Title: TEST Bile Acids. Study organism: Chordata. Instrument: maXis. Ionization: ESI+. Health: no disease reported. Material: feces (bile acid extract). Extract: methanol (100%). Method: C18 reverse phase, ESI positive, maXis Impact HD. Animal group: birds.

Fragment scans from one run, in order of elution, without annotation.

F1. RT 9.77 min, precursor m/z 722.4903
> 439.2031   17
> 440.2076   5
> 495.2662   96
> 496.2691   28
> 497.2737   4
> 551.3285   100
> 552.3319   36
> 553.3331   7
> 607.3907   89
> 608.3939   34
> 609.3988   7
> 663.4540   44
> 664.4570   19
> 665.4595   5
> 685.4370   24

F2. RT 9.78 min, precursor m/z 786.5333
> 123.0930   4
> 124.0876   100
> 125.0827   24
> 439.2007   5
> 495.2660   38
> 496.2698   14
> 551.3289   44
> 552.3365   13
> 607.3914   38
> 608.3960   16
> 663.4531   21
> 664.4591   15

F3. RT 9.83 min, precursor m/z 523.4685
> 125.1001   4
> 165.0976   3
> 181.0746   3
> 193.1004   3
> 203.0197   3
> 266.2803   9
> 521.3127   4
> 523.4689   100

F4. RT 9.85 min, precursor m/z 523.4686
> 193.1922   5
> 240.2240   5
> 266.2860   9
> 267.2828   7
> 272.9450   5
> 346.9420   5
> 523.4708   100

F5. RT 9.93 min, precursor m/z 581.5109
> 191.1398   3
> 219.2205   3
> 234.2293   4
> 282.2782   7
> 299.3219   4
> 412.1684   3
> 579.3801   5
> 579.6589   3
> 581.5106   100

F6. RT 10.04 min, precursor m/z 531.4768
> 107.0500   100
> 147.0819   10
> 149.0595   56
> 163.1121   24
> 164.1195   4
> 203.1420   11
> 205.1277   6
> 219.1740   12
> 515.4564   11

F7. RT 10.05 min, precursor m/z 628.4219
> 265.0762   12
> 297.0598   12
> 311.0800   16
> 325.0961   13
> 529.3176   22
> 530.3287   34
> 531.3279   15
> 571.3687   20
> 572.3704   100
> 573.3712   37
> 574.3713   38
> 575.3779   14
> 585.3815   22
> 587.3969   27
> 588.4204   13
> 590.3956   17
> 605.4037   24
> 625.5406   21

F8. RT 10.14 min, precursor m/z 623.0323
> 269.9374   5
> 287.9499   4
> 289.9433   5
> 331.9541   11
> 351.9579   8
> 353.9544   7
> 393.9720   21
> 413.9779   15
> 415.9731   14
> 455.9875   20
> 457.9834   6
> 475.9940   23
> 477.9901   36
> 478.9839   5
> 540.0063   96
> 541.0099   13
> 558.0184   29
> 623.0319   100

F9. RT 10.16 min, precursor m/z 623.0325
> 289.9440   6
> 291.9379   5
> 331.9554   13
> 351.9582   6
> 353.9568   5
> 391.9765   4
> 393.9709   24
> 395.9680   6
> 413.9769   14
> 415.9710   15
> 455.9888   20
> 457.9854   7
> 475.9928   26
> 477.9901   37
> 540.0068   100
> 541.0087   11
> 558.0167   36
> 623.0324   88

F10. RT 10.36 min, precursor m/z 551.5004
> 121.1054   5
> 127.0026   4
> 132.9846   4
> 169.0574   5
> 223.0643   4
> 233.0146   4
> 249.1529   4
> 282.2737   5
> 295.1180   4
> 298.3469   6
> 469.9533   4
> 551.5012   100

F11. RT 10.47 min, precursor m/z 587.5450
> 149.1357   5
> 177.0201   4
> 264.2751   5
> 393.9747   5
> 558.0089   8
> 585.2882   5
> 585.5352   8
> 587.5478   100

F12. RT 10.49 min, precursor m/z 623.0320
> 236.2372   14
> 252.2678   7
> 264.2680   55
> 265.2713   14
> 282.2791   11
> 331.9534   11
> 351.9635   6
> 393.9733   20
> 413.9775   11
> 415.9737   12
> 455.9879   17
> 457.9875   7
> 475.9946   25
> 477.9915   36
> 540.0060   100
> 541.0117   14
> 558.0178   19
> 623.0344   87

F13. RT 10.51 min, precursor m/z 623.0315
> 236.2381   40
> 237.2409   12
> 264.2691   79
> 265.2706   21
> 282.2795   14
> 289.9443   11
> 331.9557   11
> 351.9610   9
> 393.9700   24
> 413.9754   12
> 415.9730   15
> 455.9875   26
> 475.9933   23
> 477.9900   32
> 540.0084   100
> 541.0073   9
> 558.0167   27
> 623.0317   93

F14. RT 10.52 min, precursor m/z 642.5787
> 375.0891   5
> 510.0775   4
> 559.5085   4
> 642.5839   100

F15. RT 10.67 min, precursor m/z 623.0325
> 289.9470   7
> 309.9484   7
> 331.9562   11
> 351.9620   12
> 353.9566   7
> 393.9710   28
> 395.9662   8
> 413.9760   16
> 415.9774   15
> 455.9899   18
> 457.9809   8
> 475.9965   22
> 477.9908   41
> 478.9964   10
> 540.0075   100
> 541.0136   11
> 558.0196   27
> 623.0328   94

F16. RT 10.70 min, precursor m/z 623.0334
> 287.9531   6
> 290.9324   8
> 329.9561   8
> 331.9572   9
> 351.9538   8
> 393.9714   25
> 395.9652   6
> 413.9775   14
> 415.9775   14
> 455.9863   20
> 457.9846   7
> 475.9941   24
> 477.9885   38
> 540.0070   100
> 541.0099   7
> 558.0180   37
> 559.0211   6
> 623.0302   79

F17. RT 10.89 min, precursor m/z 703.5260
> 335.1831   100
> 336.1895   14
> 337.1785   4
> 408.2841   4
> 701.4775   4
> 703.5298   58

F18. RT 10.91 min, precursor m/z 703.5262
> 333.2059   5
> 335.1830   100
> 336.1893   7
> 703.5244   48

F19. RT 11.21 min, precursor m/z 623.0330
> 247.9363   12
> 287.9475   8
> 331.9536   9
> 353.9665   8
> 391.9749   8
> 393.9721   30
> 413.9780   12
> 415.9730   17
> 455.9854   24
> 457.9850   9
> 476.0004   29
> 476.9873   10
> 477.9884   32
> 540.0073   100
> 541.0116   11
> 558.0187   31
> 559.0276   8
> 623.0354   91

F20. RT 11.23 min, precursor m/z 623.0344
> 269.9399   8
> 289.9452   9
> 329.9746   10
> 331.9553   16
> 349.9610   8
> 351.9602   9
> 353.9624   12
> 393.9684   25
> 413.9769   16
> 415.9729   19
> 455.9904   18
> 475.9965   23
> 477.9880   36
> 540.0070   100
> 541.0063   18
> 558.0212   29
> 621.4200   8
> 623.0339   81

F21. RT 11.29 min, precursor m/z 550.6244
> 298.3419   4
> 313.1653   4
> 413.2796   4
> 421.4574   4
> 513.2159   5
> 550.6306   100

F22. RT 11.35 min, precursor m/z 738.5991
> 670.6121   100
> 671.6187   55
> 672.6183   12
> 736.5989   5

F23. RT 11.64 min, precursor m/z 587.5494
> 203.0279   5
> 405.0739   5
> 558.0270   5
> 585.4850   6
> 587.5509   100

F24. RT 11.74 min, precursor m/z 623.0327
> 125.9912   7
> 265.9350   7
> 287.9478   9
> 331.9510   14
> 351.9539   9
> 352.9464   7
> 393.9680   28
> 413.9780   13
> 415.9755   11
> 455.9909   14
> 475.9958   30
> 477.9926   28
> 478.9936   7
> 540.0057   100
> 541.0062   7
> 558.0134   34
> 621.4148   10
> 623.0341   87

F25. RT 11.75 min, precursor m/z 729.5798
> 176.0718   5
> 300.9249   5
> 361.2352   100
> 362.2375   27
> 365.0200   5
> 643.0727   5
> 685.4462   15
> 686.4472   21
> 687.4406   5
> 729.5714   65

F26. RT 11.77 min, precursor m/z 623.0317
> 289.9442   10
> 290.9360   7
> 329.9647   8
> 331.9586   10
> 393.9734   18
> 395.9691   9
> 413.9753   15
> 415.9775   16
> 455.9859   10
> 475.9948   16
> 476.9985   7
> 477.9873   37
> 540.0067   91
> 541.0054   9
> 558.0211   28
> 559.0327   7
> 621.4211   10
> 623.0324   100

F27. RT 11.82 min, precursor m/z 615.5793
> 217.0550   1
> 615.5809   100

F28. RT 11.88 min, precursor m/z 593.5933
> 306.1238   7
> 309.3329   25
> 310.3125   100
> 311.3136   25
> 312.3207   12
> 327.3365   17
> 329.3501   6
> 376.2929   6
> 590.4136   6
> 591.3781   8
> 591.4525   6

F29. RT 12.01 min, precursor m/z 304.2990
> 186.9947   27
> 193.0884   28
> 219.1026   29
> 304.2977   100

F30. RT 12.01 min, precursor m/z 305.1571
> 122.0687   5
> 170.0270   4
> 212.2446   5
> 284.0428   3
> 305.1566   100

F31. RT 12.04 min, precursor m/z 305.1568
> 212.2371   7
> 288.1087   4
> 305.1583   100

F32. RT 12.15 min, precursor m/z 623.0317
> 287.9478   6
> 331.9555   6
> 351.9614   12
> 391.9753   6
> 393.9731   25
> 411.9803   6
> 413.9814   11
> 415.9742   23
> 455.9856   14
> 457.9834   6
> 475.9943   19
> 477.9876   34
> 478.9873   5
> 540.0065   81
> 541.0073   13
> 558.0146   34
> 621.4189   7
> 623.0328   100

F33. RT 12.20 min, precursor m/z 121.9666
> 106.0686   24
> 107.0601   100
> 108.0734   28
> 121.9688   37

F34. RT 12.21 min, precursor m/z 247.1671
> 107.0626   8
> 124.0874   100
> 125.0898   10
> 148.0867   31
> 149.0895   4
> 165.1187   11

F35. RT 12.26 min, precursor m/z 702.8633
> 158.9639   29
> 184.0725   8
> 226.9517   100
> 294.9370   11
> 362.9305   11
> 430.9143   4

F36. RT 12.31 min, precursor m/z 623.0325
> 289.9444   7
> 331.9554   13
> 333.9516   6
> 351.9626   8
> 353.9596   4
> 373.9619   6
> 393.9688   21
> 411.9809   5
> 413.9771   17
> 415.9714   15
> 455.9860   14
> 457.9859   5
> 475.9904   22
> 477.9882   43
> 540.0055   100
> 541.0037   12
> 558.0158   34
> 623.0319   98

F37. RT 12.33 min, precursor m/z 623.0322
> 287.9492   5
> 289.9426   7
> 290.9277   4
> 331.9540   13
> 351.9596   11
> 353.9541   6
> 373.9633   4
> 393.9705   19
> 413.9755   13
> 415.9713   18
> 455.9886   18
> 457.9867   4
> 475.9940   22
> 477.9896   37
> 540.0070   100
> 541.0070   12
> 558.0179   32
> 623.0307   99

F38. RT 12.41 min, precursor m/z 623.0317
> 269.9357   4
> 289.9426   6
> 290.9270   5
> 331.9535   11
> 351.9587   9
> 353.9563   4
> 373.9667   4
> 393.9688   19
> 413.9778   14
> 415.9732   11
> 455.9871   20
> 457.9850   5
> 475.9928   22
> 477.9894   40
> 540.0053   100
> 541.0062   12
> 558.0176   31
> 623.0314   100

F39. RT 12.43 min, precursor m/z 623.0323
> 289.9425   5
> 290.9257   5
> 329.9570   5
> 331.9536   13
> 351.9610   9
> 353.9570   5
> 393.9708   20
> 413.9756   14
> 415.9723   13
> 455.9875   21
> 457.9826   5
> 475.9942   24
> 477.9890   43
> 478.9861   5
> 540.0052   100
> 541.0097   11
> 558.0179   32
> 623.0311   99

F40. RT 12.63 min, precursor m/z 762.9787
> 477.9931   9
> 502.0134   12
> 540.0095   34
> 582.0182   9
> 602.0230   53
> 603.0227   11
> 622.0344   23
> 677.9698   75
> 678.9708   14
> 695.9750   100
> 696.9763   11
> 705.9860   16
> 711.9715   9
> 713.9634   12
> 718.9880   12
> 721.9568   51
> 739.9613   57
> 740.9678   16

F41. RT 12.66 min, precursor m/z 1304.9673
> 266.9121   5
> 622.0365   9
> 683.9471   8
> 685.9393   6
> 701.9596   100
> 702.9623   12
> 703.9625   42
> 704.9581   8
> 711.9609   9
> 713.9619   6
> 724.9791   7
> 726.9732   6
> 1304.9686   18

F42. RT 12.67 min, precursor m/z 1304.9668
> 622.0320   18
> 623.0174   5
> 683.9472   16
> 685.9362   8
> 701.9604   100
> 702.9580   25
> 703.9613   49
> 704.9563   6
> 706.0088   4
> 711.9468   10
> 713.9718   5
> 724.9813   5
> 726.9761   8
> 1304.9661   17

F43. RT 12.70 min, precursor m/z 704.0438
> 167.0563   4
> 266.9166   4
> 282.8858   7
> 510.4129   4
> 565.8375   4
> 602.0215   11
> 603.0259   4
> 622.0334   13
> 637.1279   4
> 644.0113   100
> 645.0160   14
> 645.2601   5
> 685.9770   5
> 697.9936   6

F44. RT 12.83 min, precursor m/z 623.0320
> 269.9355   5
> 289.9426   7
> 329.9599   4
> 331.9540   11
> 351.9593   10
> 353.9546   4
> 393.9711   20
> 395.9679   4
> 413.9763   14
> 415.9729   12
> 455.9880   18
> 457.9823   6
> 475.9944   21
> 477.9898   36
> 540.0063   100
> 541.0094   12
> 558.0166   32
> 623.0332   99

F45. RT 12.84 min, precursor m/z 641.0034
> 501.3830   6
> 555.7034   7
> 602.0198   100
> 603.0238   17
> 622.0485   14
> 623.0182   8

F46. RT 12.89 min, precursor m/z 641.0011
> 323.8734   6
> 451.8315   6
> 538.0149   11
> 539.9992   6
> 562.0255   8
> 602.0227   100
> 603.0226   29
> 622.0355   17
> 641.0002   6

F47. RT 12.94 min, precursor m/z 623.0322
> 269.9353   4
> 289.9437   6
> 331.9545   10
> 351.9595   8
> 353.9556   5
> 393.9705   20
> 413.9774   12
> 415.9716   11
> 455.9878   17
> 457.9857   6
> 475.9941   20
> 477.9897   35
> 540.0060   93
> 541.0078   11
> 558.0164   30
> 559.0199   4
> 623.0320   100

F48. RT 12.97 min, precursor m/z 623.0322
> 287.9477   5
> 289.9442   6
> 331.9542   10
> 351.9589   8
> 353.9557   5
> 393.9710   20
> 395.9691   4
> 413.9775   12
> 415.9732   13
> 455.9873   19
> 457.9821   6
> 475.9933   22
> 477.9898   36
> 478.9888   4
> 540.0061   99
> 541.0089   11
> 558.0162   30
> 623.0320   100

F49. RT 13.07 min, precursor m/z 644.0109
> 138.9875   5
> 260.9596   5
> 269.9869   5
> 415.9893   5
> 455.9803   5
> 518.0155   10
> 536.7219   5
> 562.0109   6
> 602.0216   44
> 603.0217   8
> 622.0223   6
> 638.9626   7
> 644.0097   100

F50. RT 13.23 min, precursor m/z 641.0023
> 582.0081   8
> 595.7715   9
> 602.0229   100
> 603.0226   16
> 622.0322   13

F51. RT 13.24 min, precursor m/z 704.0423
> 517.9988   9
> 518.9065   4
> 576.2581   4
> 591.5222   5
> 602.0298   24
> 603.0240   5
> 644.0090   100
> 645.0158   11

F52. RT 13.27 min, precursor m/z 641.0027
> 381.2043   9
> 478.9820   9
> 540.0061   18
> 581.9951   12
> 601.5836   8
> 602.0294   100
> 603.0217   25
> 637.9745   9

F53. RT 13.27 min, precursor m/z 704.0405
> 582.0112   9
> 602.0229   15
> 622.0259   11
> 644.0097   100
> 645.0148   26
> 685.9893   5

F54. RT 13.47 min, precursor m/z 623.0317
> 289.9438   8
> 291.9381   4
> 329.9575   5
> 331.9543   13
> 351.9590   7
> 353.9562   5
> 393.9712   22
> 395.9671   5
> 413.9774   13
> 415.9737   14
> 455.9878   20
> 457.9829   6
> 475.9939   21
> 477.9903   38
> 540.0063   98
> 541.0081   11
> 558.0165   33
> 623.0320   100

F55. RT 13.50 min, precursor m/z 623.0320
> 289.9429   6
> 291.9392   4
> 331.9535   12
> 351.9598   8
> 353.9574   4
> 373.9669   5
> 393.9704   22
> 395.9667   5
> 413.9771   14
> 415.9722   13
> 455.9883   19
> 457.9826   7
> 475.9931   22
> 477.9895   39
> 540.0067   100
> 541.0095   10
> 558.0174   31
> 623.0333   96

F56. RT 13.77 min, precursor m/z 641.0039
> 477.9952   12
> 602.0200   100
> 603.0259   30

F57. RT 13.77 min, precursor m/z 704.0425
> 582.0212   5
> 602.0269   19
> 603.0353   6
> 622.0212   5
> 644.0083   100
> 645.0151   19
> 678.0017   6
> 685.9665   5

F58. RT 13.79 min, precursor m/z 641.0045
> 477.9827   6
> 582.0207   11
> 602.0184   100
> 603.0184   26
> 641.0002   15

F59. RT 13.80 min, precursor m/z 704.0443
> 256.8875   5
> 562.0175   8
> 582.0181   9
> 595.9639   5
> 602.0245   19
> 622.0232   19
> 644.0158   100
> 645.0106   26

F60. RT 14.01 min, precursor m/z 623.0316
> 269.9360   5
> 287.9459   4
> 289.9442   7
> 331.9547   11
> 351.9616   9
> 373.9652   5
> 393.9712   21
> 413.9763   12
> 415.9741   14
> 455.9874   19
> 457.9804   6
> 475.9937   20
> 477.9886   39
> 540.0060   97
> 541.0077   13
> 558.0160   33
> 559.0188   5
> 623.0317   100
